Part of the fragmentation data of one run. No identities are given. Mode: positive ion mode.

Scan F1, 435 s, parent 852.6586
184.0729: 119 / 792.0420: 11 /
794.6053: 999 / 852.6554: 230

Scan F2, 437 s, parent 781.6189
184.0711: 7 / 598.5491: 155 /
640.5681: 21 / 722.5443: 274 /
779.1096: 8 / 781.6147: 999

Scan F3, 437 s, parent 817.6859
184.0735: 323 / 465.3432: 30 /
758.5453: 52 / 759.5586: 87 /
759.6332: 999 / 799.6548: 12 /
817.6736: 654

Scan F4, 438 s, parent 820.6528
184.0738: 202 / 761.5350: 23 /
762.5989: 999

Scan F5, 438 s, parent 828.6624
184.0733: 138 / 769.4929: 13 /
770.6038: 999

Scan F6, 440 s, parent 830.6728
184.0734: 143 / 772.6198: 999 /
830.6610: 230

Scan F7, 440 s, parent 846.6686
184.0736: 129 / 786.0879: 11 /
788.6135: 999

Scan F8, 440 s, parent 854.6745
184.0733: 119 / 796.6196: 999 /
854.6698: 156

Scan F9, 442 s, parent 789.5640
86.0978: 29 / 125.0002: 74 /
184.0732: 999 / 184.9616: 24 /
185.0759: 397 / 524.3671: 24 /
525.3727: 33 / 606.5515: 20 /
787.0859: 159

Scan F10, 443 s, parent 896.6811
184.0735: 113 / 811.5966: 17 /
838.6301: 999

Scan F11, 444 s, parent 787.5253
86.0979: 13 / 124.9999: 30 /
184.0741: 999 / 185.0767: 269 /
186.0780: 80 / 769.6486: 42 /
785.1267: 55

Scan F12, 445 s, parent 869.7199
184.0733: 186 / 793.6639: 12 /
811.5825: 21 / 811.6666: 999 /
869.7126: 172

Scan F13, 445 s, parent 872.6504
184.0736: 176 / 814.6307: 999 /
872.6572: 680

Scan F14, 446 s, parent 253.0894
59.0631: 393 / 88.9382: 26 /
114.9527: 22 / 116.9685: 625 /
134.9786: 56 / 152.9898: 29 /
195.0367: 999 / 253.0897: 99

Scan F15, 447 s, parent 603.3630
59.0653: 76 / 134.0996: 115 /
370.3364: 286 / 585.5822: 999 /
603.3702: 365

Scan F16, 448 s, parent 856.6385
184.0736: 147 / 796.6459: 14 /
797.6224: 16 / 798.6350: 999 /
856.6476: 535

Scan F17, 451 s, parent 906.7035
184.0731: 101 / 848.6519: 999 /
906.6996: 159

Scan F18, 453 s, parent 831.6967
184.0737: 307 / 773.6503: 645 /
813.6836: 10 / 829.0108: 9 /
831.6902: 999

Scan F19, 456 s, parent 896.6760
184.0737: 80 / 713.5817: 50 /
811.6003: 16 / 837.5768: 158 /
838.6309: 999

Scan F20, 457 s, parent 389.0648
116.9680: 286 / 134.9780: 40 /
152.9877: 19 / 195.0358: 999 /
329.0079: 14 / 371.0522: 219 /
389.0641: 74

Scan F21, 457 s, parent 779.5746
184.0712: 38 / 359.2791: 26 /
360.2491: 13 / 387.2921: 120 /
388.2917: 112 / 392.2909: 44 /
392.3181: 19 / 393.3051: 11 /
418.3065: 33 / 420.3144: 14 /
511.3052: 22 / 580.5335: 22 /
596.5309: 14 / 638.5360: 16 /
638.5644: 65 / 638.6218: 32 /
658.9725: 14 / 720.4758: 22 /
720.5762: 19 / 720.6147: 13 /
721.5820: 68 / 721.6049: 11 /
721.6205: 11 / 744.6125: 11 /
744.6302: 19 / 761.5779: 15 /
777.0911: 16 / 779.5789: 999

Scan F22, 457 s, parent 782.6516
184.0728: 999 / 262.2517: 221 /
280.2642: 36 / 483.3667: 43 /
577.5194: 91 / 584.5760: 105 /
599.4948: 80 / 599.5242: 79 /
602.5865: 290 / 641.5775: 238 /
723.4956: 158 / 723.5260: 41 /
764.6417: 766 / 780.0850: 48

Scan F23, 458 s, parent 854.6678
184.0732: 140 / 671.6097: 12 /
762.5975: 12 / 794.5727: 16 /
794.6141: 29 / 795.5527: 14 /
795.6050: 31 / 796.6182: 999 /
854.6618: 727

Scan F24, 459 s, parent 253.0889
59.0632: 421 / 88.9373: 24 /
114.9527: 27 / 116.9685: 692 /
134.9787: 65 / 152.9891: 25 /
195.0364: 999 / 253.0892: 114

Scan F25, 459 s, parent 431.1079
116.9683: 180 / 134.9808: 21 /
152.9883: 16 / 165.0926: 19 /
195.0371: 627 / 237.0827: 999 /
343.2020: 12 / 371.0222: 29 /
431.1080: 102

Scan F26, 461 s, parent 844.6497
184.0736: 125 / 661.5513: 13 /
785.5430: 47 / 786.6013: 999

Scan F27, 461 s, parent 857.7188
116.9682: 53 / 134.9782: 11 /
184.0728: 180 / 195.0365: 797 /
799.6658: 999 / 857.7112: 106

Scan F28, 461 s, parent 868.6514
184.0723: 171 / 685.5508: 11 /
782.5342: 21 / 808.5811: 14 /
809.5228: 23 / 809.5703: 52 /
809.6234: 36 / 810.5989: 999 /
835.6541: 12 / 837.6503: 17 /
868.6614: 592

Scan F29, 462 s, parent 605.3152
147.1169: 6 / 159.0763: 14 /
205.0400: 10 / 213.1644: 13 /
215.1407: 15 / 217.0180: 113 /
223.0546: 52 / 225.0656: 5 /
241.0734: 16 / 271.2087: 46 /
279.1120: 131 / 287.0236: 8 /
297.1312: 15 / 305.0308: 8 /
335.1794: 88 / 343.0783: 14 /
343.0984: 6 / 361.0873: 8 /
411.0501: 90 / 437.1152: 7 /
493.1837: 15 / 493.2045: 10 /
549.2476: 14 / 549.2695: 14 /
603.3597: 5 / 603.3701: 9 /
605.3144: 999

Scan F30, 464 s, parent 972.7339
252.2671: 14 / 264.2674: 119 /
282.2792: 15 / 600.5950: 23 /
612.6063: 122 / 614.6405: 13 /
630.6143: 816 / 648.6247: 139 /
792.6637: 47 / 792.6970: 17 /
813.6870: 12 / 850.6862: 11 /
911.6145: 10 / 912.6119: 18 /
912.6473: 61 / 912.6872: 20 /
954.7133: 999 / 969.5294: 11 /
972.7266: 665

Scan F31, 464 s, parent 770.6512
184.0732: 343 / 224.2403: 29 /
236.2376: 156 / 238.2593: 47 /
250.2520: 147 / 264.2643: 52 /
268.2633: 21 / 337.2693: 33 /
339.2946: 31 / 369.3579: 31 /
560.5786: 40 / 572.5731: 136 /
572.6071: 25 / 590.5843: 524 /
608.5883: 34 / 611.5912: 23 /
629.5295: 54 / 629.5496: 57 /
711.5098: 60 / 711.5345: 78 /
745.2047: 19 / 752.6389: 999 /
753.1197: 19 / 768.1628: 28

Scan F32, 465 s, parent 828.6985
184.0727: 318 / 264.2687: 55 /
282.2784: 47 / 300.2895: 24 /
408.3795: 23 / 626.5449: 28 /
626.5822: 178 / 630.5883: 63 /
630.6248: 30 / 648.6220: 497 /
648.6530: 141 / 666.6378: 999 /
750.5549: 60 / 750.5832: 142 /
768.5070: 101 / 768.5412: 76 /
769.5195: 31 / 769.5753: 41 /
770.6001: 194 / 770.6442: 23 /
807.9717: 21 / 809.6348: 103 /
809.6683: 42 / 810.6509: 143 /
810.6872: 49 / 821.6544: 32 /
821.6932: 21 / 825.9789: 27

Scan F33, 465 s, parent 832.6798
184.0726: 132 / 612.6003: 35 /
630.6180: 35 / 773.4995: 14 /
774.6326: 999 / 803.1200: 35 /
829.9912: 13

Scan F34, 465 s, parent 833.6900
184.0727: 126 / 185.0799: 22 /
612.5991: 18 / 613.6120: 32 /
630.6185: 31 / 631.6250: 17 /
631.6519: 10 / 632.6223: 17 /
650.5789: 20 / 773.1700: 18 /
774.5672: 10 / 774.6165: 40 /
774.6552: 21 / 775.6337: 999 /
804.1249: 50 / 830.9592: 12

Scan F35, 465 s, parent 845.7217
184.0742: 215 / 769.6560: 15 /
785.1414: 13 / 787.6641: 999 /
845.7184: 132

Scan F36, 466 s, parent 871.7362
184.0743: 187 / 795.6707: 14 /
811.0741: 12 / 813.6799: 999 /
871.7338: 129

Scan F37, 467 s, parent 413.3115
86.1022: 14 / 93.0698: 22 /
104.1073: 18 / 135.9232: 18 /
136.9321: 21 / 146.8863: 46 /
148.8897: 71 / 162.9450: 184 /
180.9612: 18 / 184.0733: 14 /
190.9040: 17 / 222.0249: 36 /
232.9839: 466 / 236.2377: 18 /
240.0097: 19 / 250.9919: 69 /
251.0058: 23 / 264.2563: 28 /
264.2705: 87 / 293.0051: 514 /
294.2025: 21 / 301.1474: 16 /
311.0163: 129 / 353.0325: 28 /
353.0597: 82 / 378.3075: 23 /
404.3078: 264 / 413.3138: 999

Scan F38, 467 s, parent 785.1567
86.0970: 17 / 125.0018: 19 /
184.0731: 999 / 185.0769: 53 /
643.6045: 57 / 644.5966: 44 /
725.5212: 13 / 760.5814: 14 /
782.6310: 42 / 783.0848: 42

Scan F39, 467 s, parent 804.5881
67.0582: 5 / 145.1038: 6 /
184.0754: 42 / 322.3456: 11 /
335.3319: 7 / 385.2730: 271 /
420.3247: 135 / 494.3643: 7 /
508.2914: 20 / 621.4906: 8 /
663.5703: 84 / 745.4774: 13 /
745.5082: 7 / 746.5796: 16 /
746.6069: 65 / 786.5853: 6 /
794.6641: 9 / 798.6259: 8 /
799.6464: 8 / 802.0243: 6 /
804.5833: 999

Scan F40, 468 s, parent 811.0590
146.9825: 22 / 184.0736: 222 /
364.3590: 15 / 587.5862: 18 /
626.5846: 98 / 627.5870: 619 /
628.5696: 39 / 628.5982: 47 /
750.5736: 102 / 750.6141: 27 /
751.5765: 999 / 752.5841: 101 /
776.5801: 40 / 787.6636: 56 /
808.0192: 19

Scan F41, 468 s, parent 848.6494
184.0739: 177 / 789.6681: 13 /
790.6385: 284 / 848.6519: 999

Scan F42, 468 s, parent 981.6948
184.0735: 150 / 787.6662: 999 /
981.6931: 220

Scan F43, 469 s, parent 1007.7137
184.0738: 131 / 813.6084: 11 /
813.6824: 999 / 1007.7073: 216

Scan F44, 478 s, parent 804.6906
184.0747: 172 / 185.0771: 62 /
186.0780: 36 / 621.4912: 19 /
641.6154: 10 / 745.4549: 6 /
745.4812: 11 / 746.6007: 46 /
746.6401: 12 / 761.5261: 5 /
761.5551: 7 / 786.6868: 14 /
794.6043: 8 / 795.6917: 5 /
802.1070: 5 / 804.6900: 999

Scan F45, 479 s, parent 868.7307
59.0629: 23 / 184.0738: 106 /
264.2680: 7 / 612.6102: 11 /
630.6044: 19 / 630.6322: 22 /
674.5723: 9 / 792.6686: 90 /
792.7250: 7 / 810.4800: 7 /
810.5960: 687 / 823.6663: 12 /
824.6834: 16 / 835.6602: 16 /
836.6563: 13 / 837.6528: 22 /
837.6774: 8 / 838.6559: 13 /
838.6935: 11 / 868.7289: 999

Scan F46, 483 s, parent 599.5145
59.0629: 248 / 133.0874: 6 /
217.0122: 8 / 231.0977: 20 /
433.3463: 8 / 564.5040: 76 /
581.5184: 15 / 590.8655: 9 /
597.5585: 6 / 599.5151: 999

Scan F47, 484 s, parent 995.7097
184.0737: 147 / 401.1925: 14 /
801.6832: 999 / 995.7083: 231

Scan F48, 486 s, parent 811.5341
184.0741: 413 / 185.0777: 24 /
217.0177: 404 / 262.2543: 137 /
263.2584: 71 / 264.2671: 19 /
265.2713: 18 / 280.2638: 20 /
601.5955: 29 / 601.6195: 12 /
612.6242: 14 / 613.6081: 102 /
617.1717: 35 / 617.5107: 912 /
627.5424: 17 / 628.6052: 24 /
630.6201: 60 / 631.6188: 359 /
648.6199: 15 / 649.6348: 53 /
670.6394: 15 / 752.4999: 16 /
752.5849: 107 / 787.6336: 17 /
792.6576: 21 / 793.6733: 999 /
808.9926: 19 / 811.5272: 306

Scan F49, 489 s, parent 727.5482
59.0628: 44 / 163.1122: 30 /
403.2046: 15 / 427.3961: 57 /
645.5318: 16 / 665.5035: 14 /
669.4957: 999 / 709.6121: 19 /
727.5518: 485

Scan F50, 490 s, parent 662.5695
119.0892: 25 / 121.0971: 16 /
131.0814: 16 / 133.1027: 16 /
137.1348: 18 / 173.1279: 12 /
175.1497: 14 / 177.1626: 19 /
185.1306: 16 / 189.1273: 13 /
199.1460: 13 / 203.1826: 86 /
259.2373: 38 / 267.2827: 16 /
269.2279: 66 / 287.2374: 172 /
339.2848: 42 / 341.3043: 999 /
341.3441: 22 / 361.2739: 162 /
361.8083: 18 / 363.3017: 18 /
627.5284: 417 / 627.5533: 149 /
627.5876: 30 / 644.6334: 24 /
645.5428: 433 / 662.5636: 715

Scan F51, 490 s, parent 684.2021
73.0477: 8 / 147.0658: 11 /
207.0324: 29 / 221.0830: 51 /
225.0392: 6 / 266.9985: 18 /
281.0500: 32 / 295.1014: 16 /
324.9861: 8 / 341.0157: 205 /
355.0708: 119 / 359.0371: 10 /
400.9888: 24 / 415.0339: 8 /
429.0877: 305 / 445.1131: 10 /
475.0034: 13 / 489.0556: 7 /
682.0032: 6 / 684.2027: 999

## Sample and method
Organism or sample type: Homo sapiens
Sample: time: about 3 weeks, before tenth ECT; material: blood plasma; method: QTOF positive mode; clinical group: treatment-resistant depression; treatment: electroconvulsive therapy
Study: Metabolomics Workbench ST000775 - GNPS - Michigan Biomarkers for Refractory Depression (Bluebird) metabolomics pilot study
